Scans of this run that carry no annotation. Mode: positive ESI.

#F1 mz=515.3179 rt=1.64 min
- Major: 478.3285	367.1953
- Moderate: 332.3313	104.1074
- Minor: 419.2558	419.1913	162.9472	184.0725	449.1926	431.1830	478.2547

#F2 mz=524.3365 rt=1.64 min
- Major: 524.3412	184.0731	478.3293
- Moderate: 367.1955
- Minor: 185.0771	332.3304	186.0767	449.1965	313.2740	419.2531	515.3053	419.1891	478.2667	334.9601

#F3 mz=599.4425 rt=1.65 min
- Major: 594.3074	599.4395
- Moderate: 534.2929	594.3795
- Minor: 478.2611	104.1074	449.2018	184.0722	419.1911	475.2127	524.3612

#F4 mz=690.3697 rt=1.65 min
- Major: 496.3400
- Moderate: 690.3719	594.3084	599.4401
- Minor: 184.0734	478.3284	630.1906	632.1693

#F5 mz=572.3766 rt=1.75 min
- Major: 572.3712	184.0735	339.2910
- Moderate: 480.3122
- Minor: 554.3604	195.0361	513.1646	308.2923	480.4149	513.2642

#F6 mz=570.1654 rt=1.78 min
- Major: 570.1724	377.3275
- Moderate: 511.1588	394.3543
- Minor: 376.3186	195.1229	311.0175

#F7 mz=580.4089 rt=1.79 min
- Major: 522.3569
- Moderate: 184.0733	570.1726
- Minor: 580.4086	504.3460

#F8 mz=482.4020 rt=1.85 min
- Major: 333.3000	343.1946
- Moderate: 350.3207	482.4026	151.0961
- Minor: 350.2143	465.3781	341.2975	322.2713	283.1763	341.2761	464.3050

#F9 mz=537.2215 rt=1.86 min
- Major: 522.3557	537.2236	343.1958
- Moderate: 477.1856	389.3064	504.3459
- Minor: 530.3198	184.0751	269.0052	495.1895	319.1974

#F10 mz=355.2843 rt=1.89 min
- Major: 355.2817	282.2793
- Moderate: 252.2712	300.2917
- Minor: 264.2672	333.3364	333.2997	337.3015	151.0962

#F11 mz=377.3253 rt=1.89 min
- Major: 355.2824	319.1944	282.2802
- Moderate: 337.2056	377.3235
- Minor: 300.2890	333.2997	59.0639	256.9613	195.1242	333.2420	252.2658	264.2657

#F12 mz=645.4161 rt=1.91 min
- Major: 480.3431	538.3521	184.0734	645.4161
- Moderate: 367.2861	538.2228	339.2919	478.1833
- Minor: 462.2953	496.1890

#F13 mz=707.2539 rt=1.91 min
- Major: 707.2521	445.0223	427.0120	645.4117
- Moderate: 538.3522	480.3438
- Minor: 513.2238	324.9069	342.9194	538.2219	480.3126	184.0729	478.1960	360.9294

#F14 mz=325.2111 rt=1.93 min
- Major: 319.1955
- Moderate: 325.2136
- Minor: 298.2703	319.1616	319.2835

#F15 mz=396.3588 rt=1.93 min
- Major: 319.1966	371.0531	195.0363	337.2029	325.2126	149.0232
- Moderate: 59.0642	396.3570	329.0086	379.2458	184.8556	268.9479	371.2540
- Minor: 371.2848

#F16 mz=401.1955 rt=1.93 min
- Major: 401.1980	319.1942	371.0586	337.2049
- Moderate: 195.0374	325.2119	310.9969	149.0223	371.2198	343.1931	396.3580	329.0073	379.2487
- Minor: 240.2488

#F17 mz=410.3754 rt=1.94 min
- Major: 59.0639	410.3758	149.0225	401.1908	319.1961
- Moderate: 71.0860	294.2262	393.2322	369.2198	369.2042	160.0890
- Minor: 195.1039	151.0719	337.2395

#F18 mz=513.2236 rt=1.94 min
- Major: 513.2248	452.3766
- Moderate: 319.1949	232.9839	184.0716	250.9919	495.3579	410.3799	185.0755
- Minor: 401.2014	186.0760	195.0338	435.3718	337.2036

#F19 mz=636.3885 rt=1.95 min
- Major: 532.3364	473.2633
- Moderate: 636.3858	184.0733	513.2253
- Minor: 513.3580	327.2899	571.1738	571.3502	578.2070

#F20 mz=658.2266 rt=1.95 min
- Major: 532.3374	473.2622	658.2253	636.3837	617.1860
- Moderate: 184.0736	513.2241
- Minor: 616.1722	571.3766	513.3609	441.9895	641.4756	269.0048	327.2930

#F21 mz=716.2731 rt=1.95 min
- Major: 658.2236	532.3361	617.1804	473.2635	636.3860
- Moderate: 616.1826	658.4990	557.1628	558.1653
- Minor: 716.2837	656.1703	656.2191	327.2851	184.0755

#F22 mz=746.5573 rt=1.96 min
- Major: 658.2253	532.3371	617.1874	746.5609	473.2664	658.5123	636.3845
- Moderate: 616.1811	716.2670	716.4504	522.3543	557.1754	658.3756	636.4254

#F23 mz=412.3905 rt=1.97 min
- Major: 59.0637	412.3892
- Moderate: 409.3326	218.0209	217.0198
- Minor: 165.0907	177.0918	303.2268	335.2568	409.3483	279.1978	179.1089	265.1760	163.0748

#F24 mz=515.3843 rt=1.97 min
- Major: 412.3903	515.3775
- Moderate: 409.3341	59.0645	218.0197	217.0198	456.2914
- Minor: 195.0350	269.0042	412.3432	279.1944	191.1033	473.1378	412.0503

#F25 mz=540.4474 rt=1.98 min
- Major: 515.3795	482.3615	540.4501	412.3874	327.2017	456.2899
- Moderate: 184.0721	515.3499	515.2203	523.4261	409.3296	104.1069	195.0365	515.3282

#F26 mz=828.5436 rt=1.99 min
- Major: 646.4073	828.5399	510.3553
- Moderate: 184.0726	646.2788
- Minor: 634.1712	492.3427	646.1912	646.1583	548.2979

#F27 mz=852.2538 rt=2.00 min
- Major: 828.5408	852.2546	658.2187	646.4055	510.3570	616.1763
- Moderate: 634.1705
- Minor: 828.1948	828.2264	184.0729	646.2735	828.4398

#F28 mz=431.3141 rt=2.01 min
- Major: 352.3207	237.0828	335.2940	195.0359
- Moderate: 431.3134	313.0063	317.2908
- Minor: 319.1888	385.2734	293.2303	352.2470	403.2904	420.3000	116.9682

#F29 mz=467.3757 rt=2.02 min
- Major: 438.2985	266.2842
- Moderate: 284.2940	420.2890
- Minor: 364.2581	352.3276

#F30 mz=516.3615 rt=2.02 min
- Major: 184.0737	510.3565
- Moderate: 492.3440	516.3636
- Minor: 327.2904	457.2875	433.2721

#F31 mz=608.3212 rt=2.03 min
- Major: 608.3243
- Moderate: 594.3771	548.3066	548.3720	184.0737	510.3541
- Minor: 492.2787	489.2304	516.3686	457.2956	433.2052	492.3490	327.2848	104.1064

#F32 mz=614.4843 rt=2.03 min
- Major: 608.3247	614.4825
- Moderate: 594.3774	548.3074	492.2786	548.3704
- Minor: 510.3582	532.3336	597.4547	489.2313	433.2011	463.2144	555.1747	516.3646

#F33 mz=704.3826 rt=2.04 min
- Major: 510.3559	608.3231	614.1818
- Moderate: 614.4827	704.3905	184.0730
- Minor: 548.3072	594.3784	492.3456	597.4586	555.1688	548.3785	532.3398	492.2745

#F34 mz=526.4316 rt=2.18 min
- Major: 464.3143	526.4312	509.4056	184.0733
- Moderate: 292.3009	327.2019	446.3036	310.3123	185.0763	186.0775
- Minor: 508.3698	177.1121	390.2765

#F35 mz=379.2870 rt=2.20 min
- Major: 313.2057	377.2665	379.2852	295.1948
- Moderate: 331.2178	335.2947
- Minor: 377.1974	355.2792	287.2398	352.3249	337.2748	149.0232	245.2249	336.2198

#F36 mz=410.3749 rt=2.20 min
- Major: 59.0634	313.2067	379.2850	377.2660
- Moderate: 410.3763	149.0223	295.1931	287.2357	377.1941	331.2175	352.3223
- Minor: 269.2231	315.2078	263.2391

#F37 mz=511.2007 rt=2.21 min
- Major: 184.0727	217.0169	482.4038	465.3755	411.0464	511.2071	493.3494	283.1750
- Moderate: 333.2477	185.0752	341.3065	482.3449	411.3870	390.9672

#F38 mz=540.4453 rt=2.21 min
- Major: 511.3591	184.0727
- Moderate: 482.4106	217.0211	465.3768
- Minor: 493.3474	540.4507	511.2045	333.2469	185.0761	511.3181	411.3362	411.0415	421.2190

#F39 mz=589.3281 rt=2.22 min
- Major: 546.3528
- Moderate: 487.2787	511.3575	341.3065	589.3306
- Minor: 540.2341	395.0760	482.3970	195.0354	540.4511	511.3170	487.3092	283.1759	511.2089

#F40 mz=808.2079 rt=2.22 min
- Major: 546.3512	614.1827	808.2101	487.2788
- Moderate: 511.3606	395.0780	341.3083
- Minor: 589.4389	589.3373	589.3122	540.4412	219.0573	465.3817	195.0351

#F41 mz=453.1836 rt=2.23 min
- Major: 453.1838	259.0658	319.1946
- Moderate: 337.2057	393.2314	217.0172
- Minor: 435.3090	239.1494	393.1701	259.2824	313.2072	281.3021	295.1928	393.2560

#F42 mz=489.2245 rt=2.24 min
- Major: 489.2238
- Moderate: 269.0034	250.9935	232.9833	453.1848
- Minor: 471.1942	148.8887	319.1956	453.2521	359.2719	259.0652	146.8733	337.2047	313.2072

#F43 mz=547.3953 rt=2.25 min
- Major: 489.2222
- Moderate: 269.0041	488.2841
- Minor: 250.9941	232.9840	445.0227	487.0317	507.2317	427.0135	342.3084

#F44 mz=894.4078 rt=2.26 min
- Major: 894.3984	656.1711
- Moderate: 489.2241	638.1593	547.3575
- Minor: 594.1666	547.2756	521.1414	488.2795	269.0042	445.0256	626.1546	612.1807

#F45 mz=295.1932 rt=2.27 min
- Major: 295.1949	195.0353	237.0825
- Minor: 116.9690	134.9789	71.9570	56.9692	225.1159	72.9633

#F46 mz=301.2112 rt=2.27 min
- Major: 295.1962	237.0834	195.0361	301.2140
- Minor: 241.1065	295.0862	295.2268	295.1716	59.0665	283.2897	255.1162	253.1470

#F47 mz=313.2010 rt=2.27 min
- Major: 295.1974	301.2119	237.0836	149.0230	195.0362
- Moderate: 91.0553
- Minor: 301.1314	102.0904	59.0621	205.0898	269.1473	301.1856	194.9123	188.9947

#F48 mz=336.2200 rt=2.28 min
- Major: 313.2063	295.1942
- Moderate: 331.2185
- Minor: 301.2092	237.0847

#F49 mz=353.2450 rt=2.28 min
- Major: 313.2057	295.1943
- Moderate: 331.2174	336.2994
- Minor: 301.2134	353.2467	293.0052	311.0180	250.9923	232.9846	148.8882	327.2279	336.2243	146.8774

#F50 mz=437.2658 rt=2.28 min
- Major: 313.2057	295.1949
- Moderate: 377.2000	331.2164	353.3236	336.2236
- Minor: 353.2445	311.0153	269.0053	355.2529	336.2990	250.9951	59.0651	313.1722

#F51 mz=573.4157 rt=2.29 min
- Major: 524.3697
- Moderate: 184.0731	573.4224	313.2033
- Minor: 453.1818	506.3651	551.4319	295.1954	377.2021

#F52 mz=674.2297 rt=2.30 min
- Major: 616.1781
- Moderate: 557.1622	649.4047
- Minor: 674.2310	614.1826

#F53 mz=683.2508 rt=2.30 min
- Major: 616.1776
- Moderate: 683.2531	427.0128	557.1665
- Minor: 445.0225	649.4022	614.1840	674.2385

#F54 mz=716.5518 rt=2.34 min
- Major: 716.5510
- Moderate: 427.2822	699.5250
- Minor: 324.3266	427.3753	546.3583	177.1124	658.2192	674.1429	445.0230	427.2112	377.3283	184.0720	269.0033

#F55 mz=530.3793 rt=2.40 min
- Major: 527.3784	530.3777
- Moderate: 471.3055
- Minor: 184.0737	509.3681	186.0782	185.0769

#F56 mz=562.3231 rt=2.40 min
- Major: 562.3242	530.3787	527.3796	471.3052
- Moderate: 503.2527
- Minor: 506.2953	530.2176	427.2851	509.3715	341.3063	104.1077

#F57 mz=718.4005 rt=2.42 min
- Major: 524.3705	622.3381
- Moderate: 718.3997
- Minor: 184.0729	506.3615	562.3218

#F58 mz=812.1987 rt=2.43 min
- Major: 812.2104	524.3698	618.1814
- Moderate: 617.1788	718.4023
- Minor: 506.3611	616.1782	618.0051	622.3382	184.0739

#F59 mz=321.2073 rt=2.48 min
- Major: 321.2104	256.2639

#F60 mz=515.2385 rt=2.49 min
- Major: 515.2379
- Moderate: 321.2099	339.2218	232.9832	250.9932	269.0036
- Minor: 148.8889	340.2235	322.2138	385.2885	146.8728	381.2650	380.2448	353.2366

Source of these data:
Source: Rattus norvegicus
Preparation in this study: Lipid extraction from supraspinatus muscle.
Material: supraspinatus muscle
Time: 30 days after surgery
Setting: left shoulder
Health: rotator cuff tear
Project: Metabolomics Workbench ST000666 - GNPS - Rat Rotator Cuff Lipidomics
